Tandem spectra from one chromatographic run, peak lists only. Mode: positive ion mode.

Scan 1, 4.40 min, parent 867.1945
<5% at m/z 153.1265 193.0455 203.0321 215.0284 229.0506 474.1291 521.1149 676.1517 865.2373.
5-20% at m/z 473.1262 666.1721 675.1478.
>20% at m/z 665.1667 867.1960.

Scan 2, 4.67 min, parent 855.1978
<5% at m/z 229.0689 415.1263 449.1058.
5-20% at m/z 109.0273 145.0488 187.0605 204.0366 253.0691 271.0819 311.0542 473.1053 491.1215.
>20% at m/z 127.0379 203.0328.

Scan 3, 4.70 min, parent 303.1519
<5% at m/z 189.0608 191.0754 211.0877 228.0970 240.1298 250.1031 253.1029 285.1447 289.1512.
5-20% at m/z 256.0993 288.1482.
>20% at m/z 265.1075 294.1466 303.1517.

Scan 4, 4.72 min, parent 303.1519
<5% at m/z 168.0744 170.0529 206.0806 221.0987 226.0974 285.1395.
5-20% at m/z 218.0963 240.1184 250.1027 256.1020 288.1471.
>20% at m/z 265.1073 294.1464 303.1525.

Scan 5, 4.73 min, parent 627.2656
<5% at m/z 479.9909.
5-20% at m/z 127.0352 231.0494 235.1698 303.1527 542.0111 623.0449.
>20% at m/z 624.0311 625.0356.

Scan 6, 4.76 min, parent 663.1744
<5% at m/z 109.0268 133.0288.
5-20% at m/z 127.0363 194.0513 203.0320.
>20% at m/z 193.0486.

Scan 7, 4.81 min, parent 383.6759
5-20% at m/z 107.0481 136.0732 240.1103 287.1379 304.1339 313.1351 360.6722 361.6651 369.6749 375.1685 375.6754.
>20% at m/z 368.6675 374.6692 383.6757.

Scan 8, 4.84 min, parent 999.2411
5-20% at m/z 109.0272 187.0589 204.0363 293.0471 437.0825 491.1186.
>20% at m/z 127.0388 145.0499 203.0330 253.0707 271.0818 289.0921 311.0560 473.1078.

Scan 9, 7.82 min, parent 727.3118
5-20% at m/z 135.1175 154.1301 204.0352 215.0341.
>20% at m/z 153.1254 203.0335.

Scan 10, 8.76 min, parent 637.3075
<5% at m/z 394.0928.
5-20% at m/z 147.1183 239.0450 338.0247 469.1155 526.1845 583.2507.
>20% at m/z 337.0223 393.0841 525.1855 581.2445 582.2477 637.3088.

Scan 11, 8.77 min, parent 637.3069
<5% at m/z 239.0464 338.0261.
5-20% at m/z 147.1154 394.0887 469.1128 526.1835 583.2483.
>20% at m/z 337.0246 393.0867 525.1801 581.2438 582.2459 637.3068.

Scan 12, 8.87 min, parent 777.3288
<5% at m/z 222.1567 240.0003 395.1765 575.2971.
5-20% at m/z 378.1421 423.1789 576.3036 577.3119 580.1646.
>20% at m/z 184.0724 377.1359 578.1537 579.1583 777.3235.

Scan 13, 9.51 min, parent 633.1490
<5% at m/z 224.0648 225.0537 286.0141 359.0281 371.1017 373.0990.
5-20% at m/z 223.0627 299.0591 301.0548 355.0700 356.0697 357.0649 358.0701.
>20% at m/z 633.1491.

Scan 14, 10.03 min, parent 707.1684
<5% at m/z 149.0448 223.0626 225.0482 283.0540 299.0594 301.0588 356.0723 358.0669 361.0255 431.0836.
5-20% at m/z 355.0699 357.0661 373.0964.
>20% at m/z 707.1699.

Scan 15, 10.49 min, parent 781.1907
<5% at m/z 225.0432 301.0583 361.0250 595.4641 778.5283 779.5291.
5-20% at m/z 146.9831 299.0618 355.0695 356.0716 357.0682 599.5069.
>20% at m/z 184.0734 781.1870.

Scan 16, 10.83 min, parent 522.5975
>20% at m/z 522.5978.

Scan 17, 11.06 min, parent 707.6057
<5% at m/z 705.5911.
>20% at m/z 707.6064.

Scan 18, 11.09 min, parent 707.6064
5-20% at m/z 705.5847.
>20% at m/z 707.6078.

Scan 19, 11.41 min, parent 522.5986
<5% at m/z 173.9880.
>20% at m/z 522.5983.

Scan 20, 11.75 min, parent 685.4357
<5% at m/z 295.8945.
>20% at m/z 685.4369.

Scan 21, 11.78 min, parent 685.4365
>20% at m/z 685.4373.

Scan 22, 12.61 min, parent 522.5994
<5% at m/z 173.9908 216.0008.
5-20% at m/z 237.9834.
>20% at m/z 522.5968.

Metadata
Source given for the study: food metagenome
MS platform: maXis
Sample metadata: material: food; extract: ethanol-water; method: C18 reverse phase, positive ESI, maXis Impact HD
Dataset: GFOP - Food - Plate1-26;28
